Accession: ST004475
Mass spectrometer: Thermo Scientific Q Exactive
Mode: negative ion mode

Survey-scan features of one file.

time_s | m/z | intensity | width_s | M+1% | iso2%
116 | 241.145 | 1.6e5 | 2 | - | -
116 | 313.100 | 1.6e5 | 2 | - | -
116 | 430.390 | 1.5e5 | 2 | 26 | -
116 | 137.072 | 1.5e5 | 2 | - | -
116 | 199.134 | 1.4e5 | 3 | - | -
116 | 227.165 | 1.4e5 | 2 | - | -
116 | 129.020 | 1.4e5 | 3 | - | -
116 | 172.040 | 1.3e5 | 2 | - | -
116 | 315.145 | 1.3e5 | 2 | - | -
116 | 313.239 | 1.2e5 | 2 | - | -
116 | 229.145 | 1.2e5 | 4 | - | -
116 | 301.166 | 1.1e5 | 2 | - | -
116 | 187.134 | 1.1e5 | 2 | - | -
116 | 173.118 | 1.1e5 | 3 | - | -
116 | 347.171 | 1.1e5 | 3 | - | -
116 | 341.137 | 1.1e5 | 2 | - | -
116 | 241.217 | 1.0e5 | 3 | - | -
116 | 257.140 | 1.0e5 | 3 | - | -
116 | 239.129 | 1.0e5 | 2 | - | -
116 | 269.249 | 9.9e4 | 2 | - | -
116 | 402.359 | 9.8e4 | 2 | - | -
116 | 279.233 | 9.6e4 | 3 | - | -
116 | 315.254 | 9.0e4 | 2 | - | -
116 | 450.230 | 8.8e4 | 2 | - | -
116 | 399.179 | 8.8e4 | 2 | - | -
116 | 225.008 | 8.5e4 | 2 | - | -
116 | 94.965 | 8.2e4 | 5 | - | -
116 | 299.150 | 8.2e4 | 3 | - | -
116 | 375.203 | 8.0e4 | 3 | - | -
116 | 165.038 | 7.9e4 | 3 | - | -
116 | 241.108 | 7.9e4 | 3 | - | -
116 | 271.119 | 7.6e4 | 2 | - | -
116 | 289.129 | 7.6e4 | 2 | - | -
116 | 391.198 | 7.5e4 | 3 | - | -
116 | 253.218 | 7.4e4 | 2 | - | -
116 | 217.108 | 7.4e4 | 3 | - | -
116 | 287.150 | 7.3e4 | 4 | - | -
116 | 227.129 | 7.2e4 | 2 | - | -
116 | 167.071 | 7.1e4 | 3 | - | -
116 | 389.218 | 7.0e4 | 2 | - | -
116 | 333.192 | 7.0e4 | 2 | - | -
116 | 166.051 | 6.7e4 | 3 | - | -
116 | 345.192 | 6.7e4 | 2 | - | -
116 | 357.192 | 6.6e4 | 3 | - | -
116 | 405.213 | 6.6e4 | 4 | - | -
116 | 257.103 | 6.4e4 | 2 | - | -
116 | 373.187 | 6.4e4 | 4 | - | -
116 | 267.091 | 6.2e4 | 3 | - | -
116 | 275.150 | 5.9e4 | 2 | - | -
116 | 196.011 | 5.3e4 | 4 | - | -
116 | 353.137 | 5.3e4 | 2 | - | -
116 | 188.035 | 5.2e4 | 4 | - | -
116 | 303.145 | 5.2e4 | 3 | - | -
116 | 866.591 | 5.1e4 | 4 | - | -
116 | 361.187 | 5.0e4 | 4 | - | -
116 | 415.174 | 4.8e4 | 2 | - | -
116 | 153.092 | 4.5e4 | 3 | - | -
116 | 155.108 | 4.3e4 | 4 | - | -
116 | 406.346 | 4.1e4 | 2 | - | -
116 | 321.156 | 3.8e4 | 7 | - | -
116 | 334.056 | 3.7e5 | 2 | - | -
116 | 333.092 | 3.6e5 | 2 | - | -
116 | 582.378 | 3.4e5 | 3 | 29 | -
116 | 187.098 | 3.2e5 | 2 | - | -
116 | 530.302 | 3.2e5 | 3 | 27 | 36
116 | 192.049 | 3.0e5 | 2 | - | -
116 | 215.092 | 2.7e5 | 2 | - | -
116 | 840.576 | 2.7e5 | 5 | 57 | 16
116 | 134.866 | 2.6e5 | 5 | - | -
116 | 602.346 | 2.5e5 | 3 | 38 | -
116 | 558.333 | 2.2e5 | 3 | 30 | 36
116 | 145.087 | 1.9e5 | 3 | - | -
116 | 480.310 | 1.8e5 | 3 | - | -
116 | 578.302 | 1.8e5 | 3 | 39 | 32
116 | 578.346 | 1.8e5 | 3 | - | -
116 | 816.531 | 1.7e5 | 5 | 55 | 35
116 | 816.576 | 1.7e5 | 5 | 45 | -
116 | 599.320 | 1.6e5 | 3 | - | -
116 | 885.549 | 1.6e5 | 4 | 52 | -
116 | 145.051 | 1.5e5 | 4 | - | -
116 | 201.113 | 1.5e5 | 2 | - | -
116 | 171.832 | 1.5e5 | 5 | - | -
116 | 243.124 | 1.3e5 | 3 | - | -
116 | 810.529 | 1.2e5 | 5 | - | -
116 | 319.176 | 1.2e5 | 3 | - | -
116 | 305.161 | 1.2e5 | 5 | - | -
116 | 229.108 | 1.1e5 | 2 | - | -
116 | 554.302 | 1.1e5 | 4 | - | -
116 | 159.103 | 1.1e5 | 3 | - | -
116 | 512.268 | 1.1e5 | 2 | - | -
116 | 792.531 | 1.0e5 | 4 | 42 | -
116 | 183.066 | 9.8e4 | 4 | - | -
116 | 369.068 | 9.6e4 | 3 | - | -
116 | 452.278 | 9.5e4 | 3 | - | -
116 | 277.129 | 9.1e4 | 3 | - | -
116 | 164.035 | 8.7e4 | 2 | - | -
116 | 339.145 | 8.7e4 | 2 | - | -
116 | 187.061 | 8.6e4 | 4 | - | -
116 | 333.156 | 8.4e4 | 3 | - | -
116 | 126.936 | 7.7e4 | 4 | - | -
